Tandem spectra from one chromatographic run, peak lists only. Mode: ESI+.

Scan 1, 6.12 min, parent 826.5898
826.5883/1.00
818.0763/0.18
739.4601/0.06
641.5609/0.02
627.5328/0.16
341.3012/0.02
309.2794/0.37
133.0863/0.02

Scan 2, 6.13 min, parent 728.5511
728.5544/1.00
717.5850/0.02
587.5030/0.37
184.0729/0.20

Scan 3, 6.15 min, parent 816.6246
816.6170/0.20
758.5688/1.00
627.5312/0.09
184.0731/0.14

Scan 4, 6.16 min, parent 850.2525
850.2504/1.00
815.2133/0.14
503.1092/0.05
445.1194/0.18
429.0883/0.17
371.1019/0.32
355.0706/0.46
341.0191/0.13
281.0498/0.10
267.0001/0.05

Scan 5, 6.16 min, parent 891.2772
891.2758/1.00
833.6007/0.07
759.5729/0.10
758.5629/0.10
310.2936/0.02
307.2629/0.04
184.0771/0.05
59.0647/0.08

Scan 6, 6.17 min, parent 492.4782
492.4747/0.80
475.2950/0.47
474.4694/0.49
447.3732/0.09
429.3773/0.74
419.2352/0.19
363.1730/0.31
282.2881/0.09
264.2701/0.58
236.2379/1.00

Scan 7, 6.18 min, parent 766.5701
766.5642/1.00
625.5130/0.45
624.5087/0.03
623.5001/0.03
184.0734/0.14

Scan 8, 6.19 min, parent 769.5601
758.5677/1.00
721.4761/0.13
597.4822/0.09
184.0737/0.22

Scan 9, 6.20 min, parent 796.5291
796.5266/1.00
779.6010/0.05
761.5897/0.05
737.4760/0.02
737.4451/0.16
736.4651/0.02
523.3707/0.05
483.3585/0.02
389.3114/0.02
184.0734/0.06

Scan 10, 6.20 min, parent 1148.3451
1148.3507/0.70
784.5811/0.07
780.5495/1.00
758.5839/0.43
758.5576/0.41
721.4684/0.17
310.2780/0.07
309.2724/0.13
184.0750/0.10

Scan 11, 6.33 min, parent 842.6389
842.6353/0.29
784.5858/1.00
184.0731/0.13

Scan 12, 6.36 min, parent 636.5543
636.5532/1.00
618.5358/0.18
601.5044/0.27
576.3998/0.09
519.4994/0.06
429.4000/0.06
339.2953/0.11
320.2016/0.12
319.2009/0.07
100.1144/0.45

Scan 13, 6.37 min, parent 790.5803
731.4905/0.10
649.5188/0.70
605.5478/1.00
604.5422/0.10
603.5323/0.06
184.0748/0.12

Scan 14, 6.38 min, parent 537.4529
537.4531/0.21
535.4565/0.07
519.4963/1.00
519.4384/0.38
518.4829/0.07
504.0981/0.09
337.2719/0.15
263.2589/0.31
262.2526/0.23
245.2222/0.07

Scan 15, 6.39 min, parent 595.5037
595.4988/1.00
59.0651/0.68

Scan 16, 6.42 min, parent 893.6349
885.1193/0.35
858.7173/0.19
858.6636/0.34
840.6976/0.57
835.6055/1.00
810.5809/0.22
564.4484/0.31
311.2974/0.22
309.2732/0.31
184.0719/0.22

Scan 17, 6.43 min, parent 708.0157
708.0220/1.00
310.2813/0.16
309.2772/0.52

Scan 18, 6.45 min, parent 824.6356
807.6347/0.13
789.6211/0.20
771.5966/0.07
766.5771/1.00
619.5184/0.07
601.5277/0.05
523.3663/0.08
509.3835/0.13
507.3696/0.05
184.0737/0.18

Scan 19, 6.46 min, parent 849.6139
849.6138/1.00
841.0946/0.16
814.6539/0.04
789.5008/0.96
734.5953/0.06
734.5628/0.18
605.5346/0.06
311.2957/0.23
309.2764/0.23

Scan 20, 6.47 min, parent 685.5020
685.5056/1.00
309.2792/0.68

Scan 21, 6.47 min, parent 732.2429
185.0750/0.08
184.0731/1.00
125.0015/0.04

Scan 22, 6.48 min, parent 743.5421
602.5239/0.75
601.5187/0.06
185.0765/0.15
184.0740/1.00

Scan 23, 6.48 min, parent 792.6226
734.5733/0.84
651.5379/0.22
607.5588/0.83
606.5551/0.17
605.5532/0.10
184.0741/1.00

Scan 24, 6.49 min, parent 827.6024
827.5990/0.88
819.0704/0.04
809.5845/0.04
769.5962/1.00
768.5985/0.13
628.5472/0.04
311.2967/0.14
309.2788/0.15
185.0796/0.05
184.0750/0.14

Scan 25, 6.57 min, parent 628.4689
628.4669/1.00
619.9639/0.10
610.9525/0.06
593.5538/0.04
593.5115/0.33
355.2924/0.07
313.2747/0.22
309.2804/0.77
283.2622/0.49
265.2518/0.04

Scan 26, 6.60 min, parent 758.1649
184.0733/1.00

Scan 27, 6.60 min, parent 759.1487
740.6130/0.07
185.0761/0.13
184.0728/1.00

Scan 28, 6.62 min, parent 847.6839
847.6747/0.10
760.5849/1.00
184.0733/0.11

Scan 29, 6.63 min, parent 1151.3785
1151.3644/0.17
1133.8214/0.20
787.5872/0.13
783.5781/0.11
782.5560/1.00
760.5881/0.57
310.2822/0.15
309.2765/0.15
184.0734/0.10
177.1110/0.06

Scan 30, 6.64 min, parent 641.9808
641.9792/1.00
633.4558/0.06
310.2845/0.33
309.2806/0.93
265.2533/0.05

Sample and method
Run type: pooled QC
Method: positive ion mode
Study: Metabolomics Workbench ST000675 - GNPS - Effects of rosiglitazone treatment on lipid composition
